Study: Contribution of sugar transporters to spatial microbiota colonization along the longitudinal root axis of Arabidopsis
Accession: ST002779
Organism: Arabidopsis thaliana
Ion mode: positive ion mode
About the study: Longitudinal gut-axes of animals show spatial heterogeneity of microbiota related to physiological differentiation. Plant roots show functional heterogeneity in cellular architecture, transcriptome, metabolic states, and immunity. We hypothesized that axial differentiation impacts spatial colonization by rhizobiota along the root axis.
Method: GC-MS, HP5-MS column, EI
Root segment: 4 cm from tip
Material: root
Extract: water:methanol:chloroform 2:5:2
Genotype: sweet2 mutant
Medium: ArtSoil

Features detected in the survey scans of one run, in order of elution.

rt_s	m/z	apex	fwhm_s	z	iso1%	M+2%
750	282.0	1.2e3	4	-	-	-
750	355.1	8.4e3	2	1	36	28
750	245.1	5.2e3	2	1	25	20
750	281.0	3.4e3	4	-	-	-
750	400.9	2.2e3	2	1	43	-
750	231.1	2.1e3	2	-	-	-
750	205.0	1.5e3	2	-	-	-
752	66.8	1.7e3	3	-	-	-
753	217.1	2.4e3	3	-	-	-
755	66.9	1.9e3	10	-	-	-
757	229.1	1.3e3	1	-	-	-
757	156.0	1.2e3	6	-	-	-
758	275.0	1.2e3	2	-	-	-
758	217.1	7.0e3	4	-	-	-
759	245.0	2.6e3	4	-	-	-
760	114.0	2.5e3	2	-	-	-
760	102.0	2.2e3	2	-	-	-
760	172.0	1.7e3	2	-	-	-
760	74.0	8.1e3	3	-	-	-
760	258.1	5.4e3	2	-	-	-
760	115.0	4.5e3	2	-	-	-
760	219.0	2.3e3	2	-	-	-
760	203.0	2.3e3	2	-	-	-
760	259.1	1.8e3	2	-	-	-
760	169.0	1.6e3	2	-	-	-
760	335.1	1.3e3	3	-	-	-
760	244.0	1.3e3	2	-	-	-
760	124.9	1.1e3	2	-	-	-
760	218.1	8.3e3	2	-	-	-
760	100.0	7.0e3	2	-	-	-
760	202.0	6.9e3	2	-	-	-
760	159.0	5.2e3	2	1	21	12
760	215.1	3.3e3	2	-	-	-
760	216.0	2.8e3	2	-	-	-
760	128.0	2.7e3	2	-	-	-
760	204.0	2.6e3	3	-	-	-
760	305.1	2.5e3	2	-	-	-
760	333.1	2.5e3	2	-	-	-
760	348.1	2.4e3	2	-	-	-
760	129.0	2.2e3	3	-	-	-
760	144.0	1.8e3	2	-	-	-
760	214.1	1.5e3	2	-	-	-
760	316.1	1.5e3	2	1	34	19
760	220.0	1.4e3	2	-	-	-
760	213.1	4.5e3	2	-	-	-
760	243.1	2.6e3	2	-	-	-
760	408.1	2.0e3	2	-	-	-
760	221.0	1.7e3	5	-	-	-
760	174.0	1.2e3	2	-	-	-
761	118.0	3.2e3	2	-	-	-
761	246.0	2.0e3	2	-	-	-
761	336.0	1.4e3	2	1	36	-
761	271.0	4.0e3	1	1	31	20
761	307.1	2.0e3	2	1	32	-
761	451.1	1.3e3	2	1	32	-
764	197.0	1.6e3	3	-	-	-
765	174.0	2.8e3	2	-	-	-
767	197.1	1.7e3	3	-	-	-
767	85.1	4.2e3	3	-	-	-
767	212.0	1.4e3	2	-	-	-
767	155.0	1.4e3	3	-	-	-
768	99.0	1.6e3	3	-	-	-
768	71.1	5.5e3	3	-	-	-
769	161.0	1.2e3	3	-	-	-
769	233.0	1.9e3	2	-	-	-
769	205.1	3.3e3	2	-	-	-
769	277.1	3.1e3	2	-	-	-
769	160.1	2.5e3	2	-	-	-
769	89.0	1.7e3	4	-	-	-
769	187.1	1.7e3	2	-	-	-
769	169.0	1.6e3	2	-	-	-
769	190.0	1.4e3	3	-	-	-
770	189.0	4.8e3	2	-	-	-
770	263.1	1.1e3	3	-	-	-
770	66.9	1.8e3	4	-	-	-
770	303.1	1.4e3	2	1	33	-
770	191.0	2.3e3	3	-	-	-
770	416.1	1.2e3	2	-	-	-
770	204.1	4.9e3	2	-	-	-
771	333.1	1.4e3	2	-	-	-
771	90.0	2.4e3	2	-	-	-
771	84.0	3.2e3	2	-	-	-
771	83.1	3.1e3	2	-	-	-
771	229.0	1.6e3	2	-	-	-
772	156.1	9.8e3	2	-	-	-
772	155.1	8.6e3	2	-	-	-
772	157.0	3.8e3	2	-	-	-
772	158.0	2.0e3	2	-	-	-
772	243.1	1.2e3	3	-	-	-
772	230.0	1.2e3	2	-	-	-
773	220.0	1.7e3	2	-	-	-
774	224.0	1.6e3	2	-	-	-
774	181.0	1.5e3	2	-	-	-
774	255.0	1.5e3	2	-	-	-
774	116.0	4.1e3	2	-	-	-
774	166.0	2.6e3	2	-	-	-
774	109.0	1.4e3	2	-	-	-
774	211.0	1.2e3	2	-	-	-
774	128.0	4.7e3	2	-	-	-
774	270.0	1.6e3	2	-	-	-
774	232.0	1.4e3	2	-	-	-
774	169.0	1.2e3	2	-	-	-
774	182.9	1.2e3	2	-	-	-
774	215.9	1.2e3	1	-	-	-
774	188.0	1.1e3	2	-	-	-
774	279.1	2.8e3	2	-	-	-
774	179.0	1.4e3	2	-	-	-
775	205.1	2.0e3	2	-	-	-
775	171.0	1.2e3	3	-	-	-
775	165.0	3.4e3	2	-	-	-
775	145.0	3.2e3	2	-	-	-
775	261.1	2.7e3	2	1	30	-
775	203.0	1.7e3	3	-	-	-
775	219.0	1.6e3	2	-	-	-
775	221.1	7.6e3	2	1	21	9
775	129.0	6.3e3	2	-	-	-
775	288.1	1.6e3	2	1	22	26
775	276.1	1.5e3	2	-	-	-
775	306.1	1.7e3	2	-	-	-
775	275.1	4.7e3	2	-	-	-
777	348.1	1.2e3	2	1	35	23
777	190.0	1.2e3	2	-	-	-
777	231.1	3.0e3	2	-	-	-
777	81.0	2.6e3	2	-	-	-
777	109.1	2.2e3	2	-	-	-
777	293.1	1.2e3	3	-	-	-
778	83.1	3.5e3	3	-	-	-
778	82.1	2.4e3	2	-	-	-
778	66.9	2.3e3	4	-	-	-
778	161.0	2.1e3	2	-	-	-
778	125.0	1.8e3	2	-	-	-
778	95.0	1.8e3	3	-	-	-
778	138.0	1.7e3	2	-	-	-
778	124.0	1.5e3	2	-	-	-
778	84.1	9.4e3	2	-	-	-
778	156.1	6.5e3	2	-	-	-
778	123.1	4.2e3	2	-	-	-
778	137.1	3.7e3	2	-	-	-
778	102.0	2.9e3	2	-	-	-
778	111.1	2.9e3	2	-	-	-
778	230.0	2.5e3	2	-	-	-
778	258.0	1.2e3	2	-	-	-
778	160.0	7.5e3	2	-	-	-
778	189.0	4.4e3	2	-	-	-
778	321.1	3.2e3	2	1	34	21
778	180.2	3.2e3	3	-	-	-
778	179.1	3.2e3	2	-	-	-
778	96.1	2.4e3	3	-	-	-
778	305.0	1.8e3	2	-	-	-
778	157.1	1.6e3	2	-	-	-
778	233.0	1.2e3	3	-	-	-
778	112.0	1.1e3	3	-	-	-
778	362.2	2.2e3	2	1	39	-
778	151.1	1.9e3	3	-	-	-
778	245.1	1.7e3	3	-	-	-
778	93.0	1.2e3	9	-	-	-
779	204.0	2.1e3	3	-	-	-
779	232.1	2.1e3	3	-	-	-
779	345.1	4.5e3	1	-	-	-
779	255.0	3.9e3	2	1	29	-
779	257.0	2.1e3	2	-	-	-
779	346.1	1.9e3	2	-	-	-
779	360.1	1.5e3	2	1	38	-
780	307.1	1.8e3	2	-	-	-
781	319.1	1.7e3	2	-	-	-
781	224.0	1.7e3	2	1	22	-
781	112.1	1.6e3	2	-	-	-
781	236.0	1.5e3	1	-	-	-
781	113.0	8.8e3	2	-	-	-
781	114.1	6.8e3	2	-	-	-
781	86.0	3.8e3	2	-	-	-
781	98.0	2.5e3	2	-	-	-
781	267.0	2.5e3	2	-	-	-
781	138.9	1.9e3	2	-	-	-
781	252.0	1.3e3	1	-	-	-
782	272.1	1.2e3	2	-	-	-
782	101.0	4.3e3	3	-	-	-
782	203.0	1.3e3	1	-	-	-
782	332.1	1.9e3	1	-	-	-
782	169.0	1.5e3	1	-	-	-
782	145.0	1.4e3	2	-	-	-
782	199.0	1.4e3	2	-	-	-
782	144.0	1.2e3	2	-	-	-
782	103.0	9.3e3	2	1	12	-
782	133.0	8.4e3	2	-	-	-
782	117.0	5.9e3	2	-	-	-
782	143.0	5.2e3	2	-	-	-
782	161.0	3.7e3	2	1	19	-
782	142.0	3.0e3	1	-	-	-
782	116.0	3.0e3	2	-	-	-
782	171.0	2.8e3	2	-	-	-
782	81.0	2.4e3	2	-	-	-
782	317.1	2.4e3	1	1	33	-
782	245.1	2.2e3	2	-	-	-
782	159.0	1.6e3	1	-	-	-
782	177.0	1.4e3	2	-	-	-
782	273.0	1.4e3	2	-	-	-
782	170.0	1.2e3	1	-	-	-
782	182.9	1.1e3	2	-	-	-
782	305.1	1.1e3	2	-	-	-
